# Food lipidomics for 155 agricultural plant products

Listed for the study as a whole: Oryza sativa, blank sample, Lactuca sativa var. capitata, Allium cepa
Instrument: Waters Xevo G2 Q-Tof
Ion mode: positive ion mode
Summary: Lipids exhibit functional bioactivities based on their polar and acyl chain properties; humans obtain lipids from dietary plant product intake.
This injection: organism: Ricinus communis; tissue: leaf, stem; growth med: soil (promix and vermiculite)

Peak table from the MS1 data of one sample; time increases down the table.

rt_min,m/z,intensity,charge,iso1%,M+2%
10.41,983.898,3.2e2,-,-,-
10.43,1015.751,9.8e2,1,61,103
10.43,899.882,7.4e2,-,-,-
10.43,954.902,6.3e2,-,-,-
10.43,690.523,5.2e2,-,-,-
10.43,1002.910,4.4e2,-,-,-
10.43,760.592,4.1e2,-,-,-
10.43,967.896,1.9e3,-,-,-
10.43,968.899,1.9e3,1,84,-
10.43,199.168,5.0e2,-,-,-
10.43,681.626,3.9e2,-,-,-
10.43,931.828,3.7e2,-,-,-
10.44,698.666,5.2e2,-,-,-
10.44,932.829,5.1e2,-,-,-
10.44,1018.727,5.0e2,-,-,-
10.44,986.888,3.7e2,-,-,-
10.45,955.897,5.2e2,-,-,-
10.45,111.095,5.0e2,-,-,-
10.46,169.135,1.1e3,-,-,-
10.46,976.883,4.1e2,-,-,-
10.47,968.917,1.8e3,-,-,-
10.47,688.500,5.3e2,-,-,-
10.47,1038.928,4.9e2,-,-,-
10.47,139.123,3.6e2,-,-,-
10.47,953.878,6.1e2,-,-,-
10.47,1016.749,5.7e2,-,-,-
10.47,998.889,4.9e2,-,-,-
10.47,986.919,4.4e2,-,-,-
10.47,872.542,3.6e2,-,-,-
10.48,147.934,1.2e3,-,-,-
10.48,1036.926,8.8e2,-,-,-
10.48,758.557,8.1e2,-,-,-
10.48,1018.911,3.1e2,-,-,-
10.48,976.892,1.3e3,1,32,-
10.48,977.868,7.6e2,-,-,-
10.48,536.427,6.0e2,-,-,-
10.48,914.854,5.4e2,-,-,-
10.48,894.548,3.6e2,-,-,-
10.48,690.493,3.6e2,-,-,-
10.48,714.505,3.2e2,-,-,-
10.48,912.860,7.2e2,-,-,-
10.48,279.089,4.5e2,-,-,-
10.48,279.157,3.4e2,-,-,-
10.48,1077.946,3.3e2,-,-,-
10.48,915.882,2.9e2,-,-,-
10.49,922.885,4.6e2,-,-,-
10.49,758.579,3.4e2,-,-,-
10.49,1015.743,3.4e2,-,-,-
10.49,1025.942,2.8e2,-,-,-
10.49,427.383,7.5e2,-,-,-
10.49,155.119,4.7e2,-,-,-
10.49,158.157,4.0e2,-,-,-
10.50,953.893,5.8e2,-,-,-
10.50,301.221,5.0e2,-,-,-
10.50,536.445,3.5e2,-,-,-
10.50,537.447,2.9e2,-,-,-
10.50,914.896,2.9e2,-,-,-
10.51,167.033,5.1e2,-,-,-
10.51,756.560,3.1e2,-,-,-
10.51,199.170,3.0e2,-,-,-
10.51,808.791,9.8e2,-,-,-
10.52,977.886,1.1e3,-,-,-
10.52,156.118,7.2e2,-,-,-
10.52,392.295,4.4e2,-,-,-
10.52,114.093,3.4e2,-,-,-
10.52,922.869,3.2e2,-,-,-
10.52,1006.890,2.9e2,-,-,-
10.52,427.377,6.7e2,-,-,-
10.52,809.796,6.0e2,-,-,-
10.52,207.160,3.9e2,-,-,-
10.53,171.152,6.1e2,-,-,-
10.53,125.111,4.2e2,-,-,-
10.54,1068.750,4.3e2,-,-,-
10.54,338.343,3.7e2,-,-,-
10.54,695.469,3.6e2,-,-,-
10.54,688.481,3.4e2,-,-,-
10.54,1070.761,2.8e2,-,-,-
10.54,809.785,5.9e2,1,61,-
10.54,167.036,3.7e2,-,-,-
10.55,301.220,6.0e2,-,-,-
10.55,151.127,4.5e2,-,-,-
10.55,914.877,3.9e2,1,79,-
10.55,419.315,3.8e2,-,-,-
10.55,986.894,6.2e2,-,-,-
10.55,1021.946,5.8e2,-,-,-
10.55,1007.934,3.8e2,-,-,-
10.55,1019.871,3.7e2,-,-,-
10.56,691.493,4.1e2,-,-,-
10.56,149.021,1.1e3,-,-,-
10.56,129.103,5.1e2,-,-,-
10.56,535.436,2.9e2,-,-,-
10.56,1019.927,1.5e3,-,-,-
10.56,171.133,5.5e2,-,-,-
10.56,139.125,4.0e2,-,-,-
10.57,871.561,1.2e3,-,-,-
10.57,690.506,4.9e2,-,-,-
10.57,1020.936,1.6e3,1,62,26
10.57,1067.763,6.5e2,1,102,-
10.57,986.909,5.7e2,1,74,-
10.57,209.080,3.2e2,-,-,-
